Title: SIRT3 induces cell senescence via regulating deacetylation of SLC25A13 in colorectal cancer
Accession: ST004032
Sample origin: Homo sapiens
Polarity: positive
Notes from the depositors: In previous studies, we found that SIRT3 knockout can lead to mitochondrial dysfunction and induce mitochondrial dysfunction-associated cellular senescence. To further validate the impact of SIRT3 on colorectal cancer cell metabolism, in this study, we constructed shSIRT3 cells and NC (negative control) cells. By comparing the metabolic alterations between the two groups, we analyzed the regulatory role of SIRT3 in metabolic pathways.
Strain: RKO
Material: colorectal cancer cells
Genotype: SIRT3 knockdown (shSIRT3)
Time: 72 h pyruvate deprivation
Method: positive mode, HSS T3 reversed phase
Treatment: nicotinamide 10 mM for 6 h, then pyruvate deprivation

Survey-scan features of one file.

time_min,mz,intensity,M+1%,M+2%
4.01,136.9526,1.3e6,-,-
4.01,163.0593,4.8e5,-,-
4.01,167.0806,3.9e5,-,-
4.03,154.0855,4.9e5,-,-
4.04,113.0302,6.1e5,-,-
4.04,176.0909,5.9e5,-,-
4.06,140.0699,7.8e5,-,-
4.06,213.1222,5.5e5,-,-
4.06,231.0828,4.4e5,-,-
4.07,104.0705,1.5e6,-,-
4.07,397.0824,6.5e5,-,-
4.07,97.0397,4.0e5,-,-
4.12,138.0543,1.9e6,-,-
4.13,424.0995,8.5e5,-,-
4.15,114.0313,8.4e5,-,-
4.15,243.0397,7.0e5,-,-
4.16,205.0631,3.5e6,8,5
4.16,110.0599,1.9e6,-,-
4.16,221.0579,1.8e6,8,-
4.16,204.1220,7.1e5,-,-
4.19,108.0443,1.2e6,-,-
4.22,114.0377,5.1e6,-,-
4.22,113.0302,9.7e5,-,-
4.24,90.5260,4.5e5,-,-
4.27,136.0751,2.5e6,-,-
4.27,332.0735,7.0e5,-,-
4.28,141.0903,4.0e5,-,-
4.30,118.0859,3.7e6,-,-
4.31,124.0389,2.1e6,-,-
4.31,113.0595,9.9e5,-,-
4.31,216.0856,7.1e5,-,-
4.31,143.0696,5.3e5,-,-
4.31,287.2201,3.7e5,-,-
4.35,131.0697,6.3e5,-,-
4.35,364.1152,6.3e5,-,-
4.35,278.5710,6.0e5,-,-
4.35,169.0963,4.7e5,-,-
4.37,264.1427,1.7e6,16,-
4.37,85.0650,1.6e6,-,-
4.37,372.5429,5.9e5,-,-
4.37,151.0746,4.1e5,-,-
4.37,143.0808,3.8e5,-,-
4.40,345.0001,1.7e6,13,-
4.42,99.0441,2.3e6,4,-
4.42,329.0273,6.9e5,-,-
4.42,225.1302,5.9e5,-,-
4.43,343.9918,3.1e6,-,-
4.43,156.1376,8.5e5,-,-
4.43,215.1379,4.8e5,-,-
4.44,85.0286,3.1e6,-,-
4.44,176.0367,1.8e6,-,-
4.44,114.0313,1.7e6,-,-
4.44,787.1295,5.2e5,37,-
4.44,429.1155,4.7e5,-,-
4.44,268.0543,4.4e5,-,-
4.44,744.0780,4.4e5,-,-
4.44,540.0595,4.3e5,-,-
4.44,544.0621,4.2e5,-,-
4.46,511.1257,4.7e6,-,-
4.46,424.0995,8.8e5,-,-
4.46,346.9999,5.6e5,-,-
4.46,630.1504,5.6e5,-,-
4.46,386.5844,4.2e5,-,-
4.48,786.1226,6.1e5,-,-
4.48,516.6050,4.2e5,82,-
4.49,133.0489,2.2e6,8,-
4.49,95.0241,1.5e6,-,-
4.49,508.1173,1.3e6,49,-
4.49,281.0786,1.0e6,-,-
4.49,578.0311,8.1e5,56,33
4.50,96.0080,4.9e6,-,-
4.50,386.0827,1.3e6,-,-
4.50,512.1291,1.0e6,19,-
4.50,140.0699,8.4e5,-,-
4.50,174.0753,4.2e5,-,-
4.50,545.0633,3.9e5,-,-
4.52,542.0548,4.8e6,31,-
4.52,114.0313,1.9e6,-,-
4.52,516.1032,1.0e6,34,-
4.52,246.0726,7.1e5,-,-
4.52,112.9959,6.3e5,-,-
4.52,413.0852,5.2e5,-,-
4.52,113.0407,3.7e5,-,-
4.53,283.0311,2.6e6,-,-
4.53,113.0376,1.5e6,14,-
4.53,264.0488,1.3e6,24,-
4.53,288.2012,6.4e5,-,-
4.53,113.0742,4.9e5,-,-
4.55,97.0284,2.3e6,-,-
4.55,113.0707,3.5e5,-,-
4.56,140.0698,5.9e5,-,-
4.56,344.1320,4.6e5,-,-
4.58,127.0749,4.4e5,-,-
4.59,241.1533,4.4e5,-,-
4.61,112.0503,7.6e5,-,-
4.62,322.0752,7.2e5,-,-
4.64,115.0364,6.3e5,-,-
4.67,99.0441,2.2e6,-,-
4.67,338.0996,1.5e6,-,-
4.67,322.1049,1.1e6,-,-
